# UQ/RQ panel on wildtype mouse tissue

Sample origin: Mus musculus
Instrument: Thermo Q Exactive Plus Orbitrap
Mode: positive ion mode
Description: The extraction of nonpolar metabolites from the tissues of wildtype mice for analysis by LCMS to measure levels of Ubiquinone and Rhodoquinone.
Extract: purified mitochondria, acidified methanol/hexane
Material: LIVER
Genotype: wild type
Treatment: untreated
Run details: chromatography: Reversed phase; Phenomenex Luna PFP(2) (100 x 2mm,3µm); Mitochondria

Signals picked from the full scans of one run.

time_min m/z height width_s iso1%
10.06 822.573 3.4e4 1 -
10.06 942.502 3.2e4 1 -
10.06 853.552 2.8e4 1 -
10.06 954.417 2.6e4 1 -
10.06 839.559 2.1e4 3 -
10.06 924.510 1.9e4 1 -
10.06 878.581 8.7e4 1 -
10.06 800.444 7.2e4 2 61
10.06 848.567 3.2e4 1 -
10.06 872.541 2.6e4 1 -
10.06 868.450 2.7e4 1 -
10.06 897.484 7.5e4 4 55
10.06 825.459 5.9e4 2 -
10.06 947.492 2.5e4 1 -
10.07 903.567 8.1e4 1 -
10.07 850.451 5.5e4 2 -
10.07 923.505 4.1e4 5 -
10.07 919.470 3.1e4 1 -
10.07 867.449 2.4e4 1 -
10.07 740.731 8.4e4 1 -
10.07 925.525 7.5e4 4 50
10.07 914.455 3.2e4 9 -
10.07 851.477 2.5e4 3 -
10.07 856.571 2.4e4 3 -
10.07 916.463 2.1e4 4 -
10.07 852.555 6.0e4 2 -
10.07 764.978 2.4e4 6 -
10.07 849.468 2.4e4 1 -
10.07 825.440 5.5e4 2 -
10.07 764.895 4.8e4 4 -
10.07 741.796 3.3e4 6 -
10.07 863.426 3.3e4 1 -
10.07 795.442 2.8e4 9 -
10.07 943.479 2.0e4 1 -
10.08 841.439 4.5e4 12 -
10.08 870.448 2.7e4 2 -
10.08 880.435 2.6e4 1 -
10.08 878.409 2.3e4 7 -
10.08 873.487 2.2e4 5 -
10.08 825.589 2.1e4 1 -
10.08 817.567 1.9e4 2 -
10.08 858.540 4.3e4 2 -
10.08 891.457 2.6e4 4 -
10.08 846.447 4.2e4 4 -
10.08 790.235 3.9e4 12 -
10.08 849.454 3.3e4 1 -
10.08 857.544 2.5e4 3 -
10.09 823.571 3.2e4 3 -
10.09 931.524 2.3e4 1 -
10.09 880.419 3.5e4 1 -
10.09 799.561 2.9e4 2 -
10.09 942.500 2.9e4 1 -
10.09 879.561 2.3e4 3 -
10.09 867.462 2.3e4 1 -
10.09 820.583 6.5e4 1 -
10.09 783.997 2.8e4 5 -
10.09 876.416 2.3e4 3 -
10.10 764.150 3.7e4 2 68
10.10 839.569 2.2e4 3 -
10.10 848.461 6.8e4 1 -
10.10 856.407 6.0e4 3 -
10.10 844.474 3.5e4 1 -
10.10 862.433 3.0e4 5 -
10.10 943.488 2.3e4 2 -
10.10 796.583 7.9e4 2 44
10.10 830.425 4.5e4 3 -
10.10 774.594 2.7e4 7 -
10.11 821.446 6.3e4 12 -
10.11 874.498 3.6e4 6 -
10.11 779.985 2.8e4 13 -
10.11 879.572 2.7e4 3 -
10.11 863.439 2.4e4 6 -
10.11 792.989 2.8e4 5 -
10.11 702.512 2.2e4 4 -
10.11 796.444 3.5e4 23 -
10.11 915.457 2.5e4 12 -
10.11 820.449 8.0e4 14 -
10.11 891.464 2.5e4 6 -
10.11 912.569 2.2e4 5 -
10.12 825.455 3.1e4 2 -
10.12 892.464 2.6e4 9 -
10.12 801.681 2.3e4 9 -
10.12 789.631 5.8e4 17 -
10.12 822.447 5.0e4 3 -
10.12 764.749 6.7e4 3 -
10.12 820.584 6.4e4 2 -
10.12 771.570 5.1e4 8 -
10.12 814.679 4.8e4 1 -
10.12 818.575 2.1e4 5 -
10.12 773.587 2.0e4 7 -
10.13 848.468 6.8e4 17 47
10.13 890.456 3.2e4 12 -
10.13 901.559 3.2e4 12 -
10.13 943.488 2.4e4 1 -
10.13 913.439 5.4e4 18 -
10.13 855.406 5.1e4 10 -
10.13 794.421 4.7e4 13 -
10.13 858.532 3.6e4 3 -
10.13 831.433 2.8e4 12 -
10.13 833.434 2.2e4 10 -
